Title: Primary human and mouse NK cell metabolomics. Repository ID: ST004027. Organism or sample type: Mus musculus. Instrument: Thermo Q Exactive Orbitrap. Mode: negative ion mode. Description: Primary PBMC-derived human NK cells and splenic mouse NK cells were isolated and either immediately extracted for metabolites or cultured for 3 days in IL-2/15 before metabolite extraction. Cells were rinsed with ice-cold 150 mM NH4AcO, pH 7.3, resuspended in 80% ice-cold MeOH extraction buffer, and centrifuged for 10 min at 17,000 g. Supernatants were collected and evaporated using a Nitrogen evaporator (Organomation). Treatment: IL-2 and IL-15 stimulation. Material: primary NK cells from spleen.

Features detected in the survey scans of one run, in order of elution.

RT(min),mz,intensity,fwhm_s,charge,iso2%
0.18,298.129,1.1e4,17,-,-
0.22,199.006,1.1e4,17,-,-
0.30,192.102,9.5e3,12,-,-
0.38,146.053,1.1e4,12,-,-
0.38,303.181,1.1e4,16,-,-
0.38,97.065,8.3e3,16,-,-
0.42,167.053,3.0e4,16,-,-
0.42,182.982,1.6e4,26,-,-
0.45,182.762,1.1e4,21,-,-
0.45,272.018,7.8e3,12,-,-
0.49,114.935,2.2e4,26,-,-
0.49,182.948,1.9e4,16,-,-
0.49,166.063,1.5e4,14,-,-
0.53,184.952,3.6e4,21,-,-
0.53,170.045,1.4e4,39,-,-
0.57,450.021,1.9e4,28,-,-
0.57,684.049,1.7e4,35,-,-
0.57,272.883,1.3e4,21,-,-
0.57,180.102,1.0e4,26,-,-
0.61,715.051,1.8e4,21,-,-
0.61,225.124,1.5e4,30,-,-
0.61,389.218,1.3e4,42,-,-
0.65,343.139,1.4e4,21,-,-
0.65,130.094,1.3e4,28,-,-
0.69,167.053,3.1e4,23,-,-
0.72,490.873,2.1e4,44,-,-
0.72,128.071,1.5e4,48,-,-
0.76,433.998,1.3e4,44,-,-
0.76,137.026,9.5e3,37,-,-
0.80,166.957,1.2e4,35,-,-
0.80,90.027,1.2e4,14,-,-
0.80,133.944,1.0e4,12,-,-
0.84,241.181,1.8e4,30,-,-
0.84,169.123,1.4e4,23,-,-
0.84,180.989,1.4e4,18,-,-
0.84,298.913,1.4e4,21,-,-
0.84,167.070,1.3e4,16,-,-
0.84,182.945,1.2e4,14,-,-
0.84,138.055,1.1e4,41,-,-
0.84,178.086,1.1e4,58,-,-
